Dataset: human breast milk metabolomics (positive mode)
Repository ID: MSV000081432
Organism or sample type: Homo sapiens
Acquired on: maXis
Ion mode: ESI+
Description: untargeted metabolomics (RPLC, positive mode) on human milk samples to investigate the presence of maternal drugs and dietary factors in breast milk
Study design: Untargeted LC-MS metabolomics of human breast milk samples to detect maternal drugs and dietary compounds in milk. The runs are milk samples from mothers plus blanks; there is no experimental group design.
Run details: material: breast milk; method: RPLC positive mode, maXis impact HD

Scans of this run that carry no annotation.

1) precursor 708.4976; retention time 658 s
{"x": [158.9637, 439.1930, 440.2019, 495.2562, 496.2586, 497.2600, 551.3170, 552.3198, 552.4009, 553.3233, 607.3782, 608.3807, 609.3831, 663.4377, 664.4407, 665.4431, 705.4589],
 "abundance": [45, 280, 58, 1000, 394, 100, 896, 532, 53, 76, 688, 355, 119, 608, 245, 142, 43]}

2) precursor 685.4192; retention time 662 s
{"x": [101.0559, 158.9652, 163.0285, 191.1031, 192.9984, 203.0540, 212.9992, 215.1369, 227.1284, 231.9894, 254.0982, 285.1260, 311.1246, 323.1545, 328.2451, 353.0421, 368.9458, 372.3442, 381.0635, 417.2380, 430.2833, 438.7901, 496.2506, 552.3169, 563.3782, 641.4025, 683.4283, 685.4221],
 "abundance": [61, 77, 72, 60, 58, 75, 64, 87, 60, 67, 63, 65, 65, 68, 59, 64, 63, 67, 86, 62, 62, 69, 63, 68, 60, 59, 84, 1000]}

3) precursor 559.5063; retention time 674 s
{"x": [90.9716, 109.0973, 110.1108, 132.9853, 140.9738, 159.9694, 167.9924, 171.1322, 213.0835, 214.0974, 218.9176, 220.9961, 237.1379, 252.9681, 292.2151, 300.2138, 309.0225, 324.0019, 325.1015, 365.1009, 366.1069, 368.2247, 373.0006, 425.1568, 453.3329, 517.4446, 543.3452, 559.5055],
 "abundance": [21, 25, 29, 25, 26, 24, 27, 25, 21, 21, 23, 21, 21, 23, 27, 24, 22, 25, 21, 33, 21, 25, 22, 21, 36, 24, 24, 1000]}

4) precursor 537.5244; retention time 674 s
{"x": [99.1170, 201.0057, 254.2418, 281.2900, 282.2741, 282.3303, 283.2770, 284.2816, 299.2991, 300.3064, 311.2912, 368.8277, 535.3091],
 "abundance": [41, 41, 81, 176, 1000, 69, 265, 104, 334, 62, 41, 43, 104]}

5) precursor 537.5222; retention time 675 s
{"x": [73.8766, 281.2879, 282.2723, 283.2776, 284.2808, 299.2998, 425.1279, 479.2656, 535.3111, 535.3860],
 "abundance": [40, 141, 1000, 173, 52, 152, 47, 45, 108, 70]}

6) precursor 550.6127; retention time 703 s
{"x": [90.9766, 179.0691, 195.0851, 211.0932, 213.0095, 219.0632, 245.1181, 281.0339, 297.3496, 298.3404, 299.2963, 299.3410, 302.1713, 314.3054, 315.1694, 329.2414, 336.3416, 343.2081, 351.1454, 415.2644, 417.2229, 417.3857, 449.2548, 476.1952, 502.4128, 509.8095, 529.3148, 550.6114],
 "abundance": [58, 74, 58, 82, 64, 72, 85, 93, 108, 131, 77, 85, 72, 58, 73, 77, 64, 73, 61, 68, 68, 62, 80, 61, 88, 62, 66, 1000]}

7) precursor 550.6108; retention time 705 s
{"x": [123.0405, 133.0896, 227.1954, 233.1637, 267.1173, 269.0245, 298.3384, 325.2027, 349.1659, 379.1807, 396.8667, 404.1027, 410.1713, 413.0747, 415.2798, 416.2039, 428.9570, 442.4668, 446.2633, 463.1542, 483.0071, 487.2805, 488.1453, 506.2555, 534.0118, 540.2543, 547.3513, 550.6122],
 "abundance": [60, 59, 51, 58, 53, 71, 107, 64, 60, 58, 70, 51, 73, 58, 72, 60, 54, 52, 64, 52, 59, 62, 66, 54, 60, 70, 57, 1000]}

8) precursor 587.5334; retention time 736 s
{"x": [87.0403, 89.0604, 180.0678, 197.0751, 213.0064, 223.0826, 234.1089, 237.0930, 257.1187, 267.1143, 284.0509, 289.2066, 290.0727, 291.2283, 297.2911, 300.1148, 311.1344, 340.1141, 379.2160, 395.1819, 399.0799, 427.1684, 449.2123, 453.2157, 557.3120, 582.1636, 583.8580, 587.5320],
 "abundance": [73, 93, 87, 84, 68, 76, 52, 55, 64, 61, 53, 78, 102, 73, 90, 71, 50, 52, 59, 58, 71, 67, 55, 61, 61, 111, 78, 1000]}

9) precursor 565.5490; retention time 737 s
{"x": [102.0588, 151.0329, 165.1255, 171.0893, 181.0134, 207.1005, 258.2420, 281.2916, 282.1845, 282.2716, 283.2743, 299.2958, 300.2977, 309.3241, 310.3012, 310.3408, 311.3046, 312.3171, 327.3175, 365.1007, 458.7206, 519.3188, 521.2504, 521.3821, 533.4705, 562.4105, 563.1981, 563.3605],
 "abundance": [135, 106, 139, 89, 133, 113, 104, 241, 84, 1000, 217, 425, 106, 217, 984, 148, 201, 124, 243, 95, 159, 100, 119, 228, 102, 100, 106, 166]}

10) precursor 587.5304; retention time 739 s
{"x": [95.1008, 149.0923, 158.9542, 163.0706, 173.0712, 275.2422, 289.2034, 293.2811, 299.1037, 327.1310, 363.1436, 409.2666, 426.0232, 465.0521, 485.3875, 488.6996, 497.1999, 539.5023, 543.3414, 566.8124, 579.6248, 585.2809, 585.4070, 585.5358, 585.9501, 587.5338],
 "abundance": [69, 74, 87, 71, 85, 70, 51, 55, 58, 90, 55, 60, 47, 77, 82, 51, 50, 93, 47, 57, 64, 52, 93, 70, 67, 1000]}

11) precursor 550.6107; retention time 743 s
{"x": [97.0884, 123.0341, 207.1722, 271.1419, 280.1980, 293.1721, 298.3467, 305.1263, 321.1972, 324.1645, 326.2077, 337.1623, 354.2326, 367.4254, 406.2080, 445.3532, 445.3868, 490.2433, 491.8511, 503.1839, 508.5266, 522.2951, 529.4290, 545.9301, 547.9942, 548.3436, 548.8228, 550.6134],
 "abundance": [106, 84, 94, 94, 86, 78, 78, 70, 70, 73, 83, 71, 71, 75, 70, 83, 67, 70, 76, 83, 71, 68, 70, 67, 73, 99, 71, 1000]}

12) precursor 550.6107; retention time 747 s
{"x": [101.0571, 153.0498, 174.0424, 199.1593, 228.1942, 268.2457, 283.1935, 298.3425, 304.2232, 318.1258, 321.2214, 355.0630, 355.1866, 379.1806, 424.3582, 434.7105, 469.4038, 479.3268, 499.1821, 502.2959, 504.2357, 505.3612, 518.3763, 544.1190, 547.3092, 547.3557, 548.3701, 550.6094],
 "abundance": [115, 97, 68, 83, 69, 68, 69, 120, 72, 78, 65, 80, 68, 74, 66, 62, 57, 100, 92, 91, 66, 80, 74, 85, 58, 63, 195, 1000]}

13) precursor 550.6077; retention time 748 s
{"x": [197.0748, 219.1303, 227.1952, 275.1525, 278.1878, 287.1241, 296.2597, 297.3351, 298.3263, 299.3336, 301.3348, 305.1043, 311.2916, 313.3185, 317.1195, 328.0621, 337.0592, 375.1616, 462.2815, 480.1102, 486.9904, 503.3922, 508.3773, 522.3120, 545.2786, 547.3554, 548.4536, 550.6122],
 "abundance": [74, 109, 72, 98, 107, 83, 86, 83, 60, 100, 81, 60, 65, 76, 64, 76, 55, 69, 65, 72, 55, 78, 79, 84, 59, 81, 74, 1000]}

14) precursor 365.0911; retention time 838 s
{"x": [95.0763, 121.0969, 134.9949, 144.9783, 155.0789, 158.9570, 162.9943, 175.9496, 207.1279, 226.9473, 227.0910, 228.9671, 232.0909, 235.1413, 245.0526, 248.1618, 261.1289, 275.2090, 276.1563, 279.1572, 297.0956, 326.7674, 347.0805, 347.2035, 348.1746, 363.1635, 363.2615, 365.0898],
 "abundance": [52, 67, 59, 54, 66, 151, 65, 60, 54, 63, 65, 65, 62, 57, 59, 69, 76, 65, 65, 56, 54, 57, 81, 60, 55, 62, 97, 1000]}

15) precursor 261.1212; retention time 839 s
{"x": [88.0231, 91.0514, 95.0589, 105.0657, 109.0267, 118.0546, 121.0607, 123.0444, 133.0722, 135.0770, 139.0682, 149.0493, 156.0982, 161.0948, 164.1041, 165.0879, 174.9808, 177.0881, 183.0858, 189.0836, 191.0695, 200.1125, 204.1281, 210.2050, 216.1225, 220.1594, 228.8802, 261.1220],
 "abundance": [78, 65, 73, 68, 91, 63, 62, 99, 76, 84, 84, 63, 68, 98, 73, 82, 70, 88, 85, 68, 79, 78, 63, 73, 74, 127, 69, 1000]}
